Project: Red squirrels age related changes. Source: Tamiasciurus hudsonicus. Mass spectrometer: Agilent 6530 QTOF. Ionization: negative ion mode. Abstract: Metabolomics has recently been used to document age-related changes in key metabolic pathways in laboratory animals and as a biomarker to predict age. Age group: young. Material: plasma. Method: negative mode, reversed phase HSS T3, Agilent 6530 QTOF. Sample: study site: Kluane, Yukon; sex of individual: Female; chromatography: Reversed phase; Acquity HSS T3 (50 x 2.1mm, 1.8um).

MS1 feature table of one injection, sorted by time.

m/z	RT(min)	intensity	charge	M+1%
851.481	22.27	1.8e3	1	65
694.390	22.27	1.7e3	1	37
594.341	22.27	1.7e3	-	-
288.620	22.27	1.3e3	-	-
215.033	22.27	1.2e3	-	-
665.388	22.28	2.7e3	1	55
595.380	22.28	1.8e3	-	-
744.298	22.28	1.7e3	-	-
579.373	22.28	1.2e3	-	-
612.262	22.28	7.0e3	1	34
816.507	22.28	5.7e3	1	46
676.305	22.28	5.2e3	-	-
598.291	22.28	5.0e3	-	-
173.926	22.28	3.8e3	-	-
409.280	22.28	3.3e3	-	-
129.936	22.28	3.1e3	-	-
670.288	22.28	2.7e3	1	38
365.242	22.28	2.5e3	-	-
599.308	22.28	2.4e3	-	-
426.171	22.28	2.0e3	-	-
666.277	22.28	1.8e3	-	-
179.055	22.28	1.7e3	-	-
688.267	22.28	1.6e3	-	-
414.191	22.28	1.5e3	-	-
487.297	22.29	2.6e3	1	28
461.323	22.29	1.5e3	-	-
397.262	22.29	1.3e3	-	-
792.570	22.30	1.4e3	-	-
445.176	22.30	1.4e3	-	-
542.542	22.31	2.7e3	-	-
271.226	22.32	5.1e3	-	-
729.421	22.32	2.3e3	1	43
255.232	22.32	2.1e3	1	29
542.630	22.32	1.3e3	-	-
271.228	22.33	5.3e3	-	-
701.337	22.33	4.8e3	-	-
447.134	22.33	3.2e3	-	-
703.333	22.33	2.5e3	-	-
957.541	22.33	2.4e3	-	-
449.129	22.33	1.7e3	1	31
380.276	22.33	1.4e3	-	-
389.269	22.33	1.6e3	-	-
931.536	22.33	1.4e3	-	-
973.627	22.34	6.7e3	1	61
413.269	22.34	4.6e3	1	40
820.549	22.34	3.1e3	1	57
520.268	22.34	2.9e3	1	33
428.131	22.34	2.8e3	-	-
295.227	22.34	2.6e3	-	-
327.255	22.34	2.3e3	-	-
472.157	22.34	1.2e3	-	-
997.626	22.35	4.3e3	1	60
431.313	22.35	3.0e3	1	36
844.549	22.35	2.9e3	1	48
546.282	22.35	2.4e3	1	40
600.294	22.35	1.6e3	-	-
635.337	22.35	1.4e3	-	-
806.503	22.35	1.3e3	-	-
638.284	22.35	1.2e3	-	-
598.291	22.36	3.9e3	-	-
662.277	22.36	1.7e3	-	-
866.518	22.36	1.2e3	1	65
676.303	22.37	5.0e3	-	-
800.511	22.37	3.2e3	-	-
380.132	22.37	2.7e3	-	-
325.273	22.37	2.3e3	-	-
599.311	22.37	2.3e3	-	-
373.257	22.37	2.0e3	-	-
597.489	22.37	1.9e3	1	61
313.272	22.37	1.8e3	1	29
583.477	22.37	1.7e3	1	48
570.290	22.37	1.7e3	1	48
399.133	22.37	1.7e3	-	-
744.294	22.37	1.6e3	-	-
746.535	22.37	1.6e3	1	57
323.255	22.37	1.3e3	-	-
351.127	22.37	1.3e3	-	-
666.277	22.37	1.3e3	-	-
460.283	22.38	6.8e3	1	31
670.391	22.38	4.1e3	1	27
319.182	22.38	3.9e3	-	-
578.345	22.38	3.0e3	-	-
648.307	22.38	2.3e3	-	-
850.530	22.38	1.7e3	1	61
259.147	22.38	1.7e3	-	-
424.155	22.38	1.6e3	-	-
365.254	22.38	1.6e3	-	-
565.326	22.38	1.5e3	-	-
381.143	22.38	1.3e3	-	-
638.365	22.38	1.3e3	-	-
215.031	22.38	1.2e3	-	-
738.275	22.38	1.2e3	1	48
102.935	22.38	1.2e3	-	-
381.260	22.38	6.7e3	1	27
131.944	22.38	4.5e3	-	-
174.955	22.38	3.2e3	-	-
119.908	22.38	2.0e3	-	-
409.305	22.38	2.0e3	-	-
128.950	22.38	1.8e3	-	-
389.160	22.38	1.6e3	-	-
